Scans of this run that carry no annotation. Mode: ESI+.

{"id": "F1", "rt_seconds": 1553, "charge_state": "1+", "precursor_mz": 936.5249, "data": [[162.9611, 21], [184.0670, 32], [287.9720, 47], [289.9230, 28], [506.3170, 100], [507.2090, 65], [508.4460, 20], [550.3521, 89], [551.4700, 39], [892.4080, 28]]}

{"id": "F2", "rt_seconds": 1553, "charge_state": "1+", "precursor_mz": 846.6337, "data": [[71.0890, 2], [86.0440, 13], [162.9170, 12], [184.0790, 100], [185.0770, 10], [185.9621, 3], [198.0880, 6], [627.5520, 4], [665.6010, 10], [789.5421, 16]]}

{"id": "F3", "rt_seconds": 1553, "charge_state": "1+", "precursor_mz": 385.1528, "data": [[149.0090, 25], [166.8590, 28], [223.1220, 32], [224.9621, 64], [225.9900, 37], [227.0251, 100], [239.0640, 29], [241.1760, 39], [297.0590, 26], [301.0160, 38]]}

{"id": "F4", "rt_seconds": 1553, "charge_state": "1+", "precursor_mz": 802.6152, "data": [[86.0620, 6], [147.0120, 5], [184.0960, 100], [185.0580, 24], [186.0650, 17], [187.0420, 4], [619.1940, 3], [619.5340, 19], [661.4540, 3], [743.4850, 7]]}

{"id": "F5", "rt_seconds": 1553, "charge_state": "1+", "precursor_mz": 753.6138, "data": [[183.9210, 100], [184.9370, 73]]}

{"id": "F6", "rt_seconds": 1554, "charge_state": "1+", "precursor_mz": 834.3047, "data": [[87.0540, 31], [87.9721, 18], [104.8520, 6], [183.8670, 100], [506.4490, 4], [524.4560, 6], [550.3530, 3], [651.5870, 3]]}

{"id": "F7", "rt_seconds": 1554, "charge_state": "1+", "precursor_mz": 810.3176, "data": [[104.8760, 6], [126.1420, 6], [183.8840, 100], [496.3971, 3]]}

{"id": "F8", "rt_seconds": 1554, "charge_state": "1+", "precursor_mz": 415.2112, "data": [[73.0020, 4], [90.9420, 4], [119.1080, 100], [120.1320, 55], [128.9841, 3], [135.0171, 4], [151.0521, 6], [190.9890, 3], [202.1460, 3], [345.9200, 8]]}

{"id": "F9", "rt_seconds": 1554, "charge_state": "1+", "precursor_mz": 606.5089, "data": [[95.1160, 10], [133.0970, 10], [203.1620, 9], [259.2180, 11], [285.3321, 100], [287.2251, 15], [311.2471, 15], [313.2630, 36], [337.2880, 13], [571.5010, 28]]}

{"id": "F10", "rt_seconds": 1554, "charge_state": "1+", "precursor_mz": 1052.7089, "data": [[184.0390, 39], [264.2310, 100], [265.3321, 75], [455.7990, 22], [531.4500, 23], [549.4901, 27], [553.6690, 20], [650.6600, 22], [758.5810, 16], [873.6720, 21]]}

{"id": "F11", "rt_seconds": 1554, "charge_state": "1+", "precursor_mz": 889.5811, "data": [[80.9470, 24], [147.1260, 20], [184.0441, 53], [264.1711, 27], [337.2370, 14], [341.3621, 25], [478.3851, 32], [586.4510, 26], [629.6400, 100], [889.5710, 35]]}

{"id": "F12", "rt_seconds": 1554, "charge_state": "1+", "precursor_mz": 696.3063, "data": [[183.9721, 30], [385.9840, 45], [470.0640, 29], [484.8201, 31], [511.9860, 47], [526.0060, 67], [526.7961, 68], [553.8110, 100], [554.1481, 31], [635.9431, 33]]}

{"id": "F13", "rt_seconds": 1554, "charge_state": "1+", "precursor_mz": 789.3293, "data": [[71.0170, 3], [85.0751, 3], [97.0310, 2], [109.0180, 3], [146.9491, 39], [183.9841, 49], [305.2791, 3], [585.5941, 15], [607.5751, 38], [731.5610, 100]]}

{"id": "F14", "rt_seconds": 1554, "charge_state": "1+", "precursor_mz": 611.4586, "data": [[68.9821, 7], [97.0380, 14], [299.0410, 7], [355.1681, 19], [355.9720, 11], [357.0340, 26], [500.3541, 66], [500.9730, 9], [555.4250, 13], [556.4910, 100]]}

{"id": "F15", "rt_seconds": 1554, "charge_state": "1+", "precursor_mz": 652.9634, "data": [[355.0471, 20], [385.8470, 22], [427.9380, 21], [469.9410, 20], [484.9170, 28], [511.9090, 42], [526.8351, 32], [553.9950, 100], [581.2051, 29], [637.2070, 21]]}

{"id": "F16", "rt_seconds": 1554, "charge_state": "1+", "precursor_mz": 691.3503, "data": [[184.0880, 100], [185.1631, 9], [315.0790, 24], [316.0850, 17], [383.0280, 10], [424.8410, 9], [508.9160, 16], [523.8960, 9], [551.0181, 17], [676.4761, 22]]}

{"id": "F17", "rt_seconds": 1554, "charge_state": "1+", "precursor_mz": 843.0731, "data": [[86.1030, 40], [184.0621, 100], [257.2151, 26], [384.0460, 25], [389.1440, 34], [647.4600, 33], [661.6630, 82], [771.6680, 27], [784.5650, 27], [785.2991, 32]]}

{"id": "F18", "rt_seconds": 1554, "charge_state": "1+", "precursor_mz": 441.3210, "data": [[58.9571, 43], [85.0951, 33], [95.0830, 24], [99.0190, 100], [100.1031, 35], [102.1190, 56], [113.0291, 26], [123.0521, 32], [158.9600, 38], [203.0581, 28]]}

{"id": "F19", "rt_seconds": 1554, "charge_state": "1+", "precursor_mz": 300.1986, "data": [[55.0121, 27], [56.9161, 49], [69.0510, 20], [81.1040, 19], [83.0990, 24], [95.0620, 21], [227.0420, 19], [281.0360, 100], [282.8461, 23], [283.1810, 20]]}

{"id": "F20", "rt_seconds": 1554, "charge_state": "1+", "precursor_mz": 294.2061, "data": [[56.9950, 6], [73.0230, 25], [91.1210, 23], [225.0141, 100], [227.0480, 14], [228.9660, 2], [249.1760, 2]]}

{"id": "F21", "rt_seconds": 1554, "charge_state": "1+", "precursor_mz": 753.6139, "data": [[184.1091, 100], [184.9821, 30], [185.9841, 13], [570.6030, 6]]}

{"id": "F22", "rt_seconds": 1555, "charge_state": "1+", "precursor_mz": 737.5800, "data": [[184.0311, 100], [185.0770, 12], [185.9830, 12]]}

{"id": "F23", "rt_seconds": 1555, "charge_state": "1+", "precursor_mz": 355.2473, "data": [[56.9381, 14], [72.9461, 67], [91.1200, 60], [95.0280, 6], [149.0341, 5], [249.2310, 14], [267.1620, 9], [268.9821, 16], [277.1650, 7], [284.9911, 100]]}

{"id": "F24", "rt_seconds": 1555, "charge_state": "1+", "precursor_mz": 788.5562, "data": [[86.1031, 7], [146.9770, 6], [183.9861, 100], [185.0110, 35], [186.0850, 37], [187.0701, 9], [310.2630, 2], [605.5441, 6], [729.5760, 13]]}

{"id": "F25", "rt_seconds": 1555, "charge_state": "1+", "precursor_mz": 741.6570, "data": [[86.0191, 8], [146.9590, 6], [184.1210, 100], [185.1060, 38], [186.0420, 17], [313.3521, 12], [314.1080, 8], [536.8981, 7], [600.5370, 50], [682.5151, 21]]}

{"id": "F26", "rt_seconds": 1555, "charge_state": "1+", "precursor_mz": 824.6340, "data": [[86.0050, 6], [184.0650, 100], [185.0340, 26], [186.0591, 16], [187.0950, 3]]}

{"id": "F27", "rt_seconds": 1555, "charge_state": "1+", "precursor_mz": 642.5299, "data": [[66.9620, 5], [85.0560, 8], [95.0240, 8], [109.0161, 9], [211.0800, 8], [369.3430, 31], [397.3060, 100], [425.3010, 37], [495.1350, 7], [495.5370, 100]]}

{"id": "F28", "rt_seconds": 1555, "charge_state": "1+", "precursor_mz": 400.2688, "data": [[56.9830, 39], [70.9971, 18], [83.0681, 15], [88.0910, 34], [100.9680, 24], [129.0161, 19], [249.1800, 43], [267.1780, 32], [277.1730, 50], [400.2701, 100]]}

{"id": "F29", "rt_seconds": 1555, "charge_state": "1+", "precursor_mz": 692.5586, "data": [[86.0830, 4], [184.1301, 100], [185.0020, 2], [314.3550, 20], [315.3160, 41], [482.3020, 3], [568.5671, 2], [675.2150, 5], [675.5430, 7]]}

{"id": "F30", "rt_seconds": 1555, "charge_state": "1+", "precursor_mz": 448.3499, "data": [[56.9990, 31], [71.0780, 34], [85.0740, 29], [148.9090, 100], [149.9470, 52], [171.0791, 34], [199.1490, 28], [361.0350, 26], [361.9330, 71], [406.4250, 31]]}

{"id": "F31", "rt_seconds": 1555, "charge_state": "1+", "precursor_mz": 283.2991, "data": [[55.0091, 12], [56.9870, 2], [88.0451, 38], [142.0791, 100]]}

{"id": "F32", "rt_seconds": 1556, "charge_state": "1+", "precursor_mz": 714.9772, "data": [[383.7600, 74], [425.8100, 69], [468.0440, 36], [509.6540, 59], [510.0020, 63], [564.0980, 40], [571.6481, 34], [573.4611, 100], [573.7900, 100], [605.0160, 64]]}

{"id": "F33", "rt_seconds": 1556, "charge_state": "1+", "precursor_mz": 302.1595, "data": [[57.0640, 8], [85.0450, 6], [93.0670, 6], [99.0741, 100], [101.9971, 10], [108.9870, 6], [123.1440, 10], [141.0900, 7], [162.9770, 5], [213.0580, 15]]}

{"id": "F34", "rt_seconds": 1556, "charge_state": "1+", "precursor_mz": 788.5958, "data": [[86.1051, 7], [125.0381, 2], [146.9380, 4], [184.0480, 100], [185.0310, 35], [186.0410, 35], [186.9980, 8], [605.5781, 6], [729.4890, 13], [788.5970, 10]]}

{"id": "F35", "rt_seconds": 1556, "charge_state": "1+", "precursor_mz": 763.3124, "data": [[86.0450, 3], [184.0621, 62], [185.0300, 19], [186.0330, 18], [186.9630, 3], [286.3070, 100], [300.3250, 5], [386.2350, 3], [639.6760, 3], [746.3760, 46]]}

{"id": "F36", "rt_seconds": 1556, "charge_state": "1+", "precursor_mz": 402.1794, "data": [[99.0500, 57], [221.1200, 40], [222.1250, 64], [225.0290, 83], [225.9460, 100], [239.0930, 57], [239.9251, 33], [240.2350, 34], [296.0110, 96], [300.0521, 28]]}

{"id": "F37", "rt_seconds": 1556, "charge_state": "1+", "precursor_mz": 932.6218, "data": [[81.0230, 4], [104.0511, 4], [118.9511, 5], [184.0040, 10], [203.0610, 4], [305.9151, 13], [341.3770, 6], [655.6650, 100], [656.5140, 3], [663.7800, 3]]}

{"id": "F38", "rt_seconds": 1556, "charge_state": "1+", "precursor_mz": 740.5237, "data": [[86.0541, 5], [184.1270, 100], [185.0520, 26], [186.0790, 10], [300.2981, 7], [313.3151, 12], [557.6100, 2], [599.4910, 22], [681.4741, 7]]}

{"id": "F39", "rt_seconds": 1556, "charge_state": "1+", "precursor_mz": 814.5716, "data": [[81.1010, 4], [86.0670, 12], [124.9661, 3], [146.8910, 19], [184.1420, 100], [185.0460, 39], [186.0690, 34], [187.1660, 8], [631.5740, 24], [755.5881, 39]]}

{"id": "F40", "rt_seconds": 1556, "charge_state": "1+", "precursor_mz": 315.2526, "data": [[56.9891, 40], [71.0770, 31], [81.0600, 29], [91.0201, 37], [92.0020, 26], [121.1030, 58], [139.1040, 100], [149.0520, 31], [185.0500, 31], [203.1100, 89]]}

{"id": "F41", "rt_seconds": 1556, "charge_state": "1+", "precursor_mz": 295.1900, "data": [[56.9821, 6], [73.0591, 23], [91.0650, 22], [221.1640, 2], [225.0311, 100], [227.0580, 14], [228.9630, 2]]}

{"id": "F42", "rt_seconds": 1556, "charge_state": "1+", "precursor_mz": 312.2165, "data": [[56.9660, 54], [72.9570, 18], [221.2160, 26], [222.0441, 65], [225.0450, 24], [225.9220, 21], [239.0410, 41], [240.0031, 100], [249.2450, 27], [267.2420, 19]]}

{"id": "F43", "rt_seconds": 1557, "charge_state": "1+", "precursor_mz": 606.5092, "data": [[68.9850, 18], [81.0920, 13], [95.0471, 27], [97.0760, 13], [224.9980, 22], [279.3480, 14], [285.3080, 100], [286.2300, 60], [495.2451, 46], [551.3090, 15]]}

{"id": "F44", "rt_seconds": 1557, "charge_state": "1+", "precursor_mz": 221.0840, "data": [[57.0360, 5], [72.9151, 24], [74.9891, 8], [91.0161, 24], [92.1100, 5], [93.0050, 10], [107.0651, 3], [149.0120, 100], [177.1020, 6], [208.9651, 8]]}

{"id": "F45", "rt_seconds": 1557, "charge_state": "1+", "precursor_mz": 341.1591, "data": [[54.9980, 9], [56.9560, 17], [70.9980, 9], [72.9980, 80], [81.0261, 6], [83.0900, 5], [85.0910, 7], [91.0461, 100], [95.0700, 5], [324.9630, 27]]}

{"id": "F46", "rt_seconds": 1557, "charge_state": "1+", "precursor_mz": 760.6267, "data": [[125.1070, 2], [184.0920, 100], [184.9570, 26], [185.9900, 10]]}

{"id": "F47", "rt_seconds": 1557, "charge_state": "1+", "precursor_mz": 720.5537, "data": [[95.0001, 3], [104.0940, 3], [124.9930, 2], [146.9850, 35], [184.0650, 100], [185.0920, 25], [186.1440, 8], [465.3870, 5], [575.5840, 26], [597.5540, 83]]}

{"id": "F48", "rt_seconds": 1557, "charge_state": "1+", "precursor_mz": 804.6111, "data": [[86.0501, 15], [146.9931, 20], [184.0621, 92], [313.3720, 6], [489.3000, 2], [599.5400, 11], [621.5620, 100], [745.5341, 32]]}

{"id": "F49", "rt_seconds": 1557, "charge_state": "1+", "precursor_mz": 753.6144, "data": [[184.0000, 100], [361.2770, 13], [362.2600, 19], [387.3370, 4], [390.2910, 8], [391.3231, 7], [568.5151, 9], [610.5510, 7], [692.5680, 6], [751.5240, 12]]}

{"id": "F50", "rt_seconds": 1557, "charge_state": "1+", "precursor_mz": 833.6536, "data": [[86.0530, 11], [124.9721, 2], [146.8410, 13], [184.1171, 100], [185.0430, 5], [628.5701, 7], [649.5760, 4], [650.6250, 40], [774.5670, 16]]}

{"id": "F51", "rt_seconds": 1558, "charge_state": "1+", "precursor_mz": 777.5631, "data": [[146.8940, 67], [184.0361, 58], [208.0130, 14], [390.3800, 19], [572.6321, 44], [592.5400, 21], [593.5510, 35], [594.5660, 100], [636.5970, 42], [718.5510, 75]]}

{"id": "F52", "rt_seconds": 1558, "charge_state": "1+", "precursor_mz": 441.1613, "data": [[81.0911, 5], [95.0880, 5], [99.0620, 100], [159.0560, 16], [180.9570, 5], [265.2250, 7], [315.1870, 5], [352.1500, 38], [356.9380, 5], [381.3080, 13]]}

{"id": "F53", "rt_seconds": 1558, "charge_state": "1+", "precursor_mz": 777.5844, "data": [[69.0500, 3], [86.0770, 11], [146.9550, 9], [184.0600, 100], [185.0840, 16], [574.5480, 4], [596.5690, 16], [638.7371, 8], [720.2900, 4], [720.6070, 6]]}

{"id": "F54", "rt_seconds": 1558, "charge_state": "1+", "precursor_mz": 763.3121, "data": [[86.0720, 17], [147.0580, 36], [184.0740, 47], [286.2690, 13], [287.2490, 25], [559.4930, 10], [581.5540, 21], [623.5940, 41], [705.5480, 100], [747.2980, 11]]}

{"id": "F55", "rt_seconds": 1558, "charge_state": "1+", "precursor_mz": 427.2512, "data": [[56.9841, 12], [71.0481, 19], [139.0831, 42], [185.0520, 41], [202.9680, 100], [214.9940, 5], [229.0051, 15], [265.0551, 5], [281.0310, 5], [297.1320, 7]]}

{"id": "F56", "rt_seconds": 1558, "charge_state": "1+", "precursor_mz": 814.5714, "data": [[146.9651, 31], [184.0340, 81], [185.0680, 15], [186.0311, 11], [187.1030, 10], [631.5751, 9], [632.5010, 54], [755.4250, 7], [756.5731, 100], [757.0740, 6]]}

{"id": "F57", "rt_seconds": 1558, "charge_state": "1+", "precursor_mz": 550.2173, "data": [[221.0330, 34], [222.1291, 30], [239.1020, 63], [240.0060, 44], [241.0840, 49], [356.8270, 86], [385.0391, 65], [405.1090, 41], [426.8051, 100], [468.9000, 50]]}

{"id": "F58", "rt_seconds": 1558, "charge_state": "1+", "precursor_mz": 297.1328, "data": [[54.9461, 15], [56.9800, 17], [69.0440, 12], [72.9621, 23], [81.0770, 13], [91.0051, 14], [225.1370, 27], [226.0810, 15], [227.0571, 100], [297.1320, 21]]}

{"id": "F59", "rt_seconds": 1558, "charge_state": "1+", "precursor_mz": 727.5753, "data": [[183.9570, 100], [361.2401, 9], [362.2610, 26], [363.2760, 24], [364.2561, 11], [365.1901, 9], [543.6161, 9], [544.4520, 46], [586.5021, 12], [668.5500, 36]]}

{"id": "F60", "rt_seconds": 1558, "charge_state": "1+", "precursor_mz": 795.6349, "data": [[184.1600, 100], [184.9500, 32]]}

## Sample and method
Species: Homo sapiens
MS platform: Orbitrap Eclipse
Preparation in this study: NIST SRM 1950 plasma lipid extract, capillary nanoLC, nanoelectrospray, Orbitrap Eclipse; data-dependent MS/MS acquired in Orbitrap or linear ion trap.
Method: MS/MS in quadrupole linear ion trap
Material: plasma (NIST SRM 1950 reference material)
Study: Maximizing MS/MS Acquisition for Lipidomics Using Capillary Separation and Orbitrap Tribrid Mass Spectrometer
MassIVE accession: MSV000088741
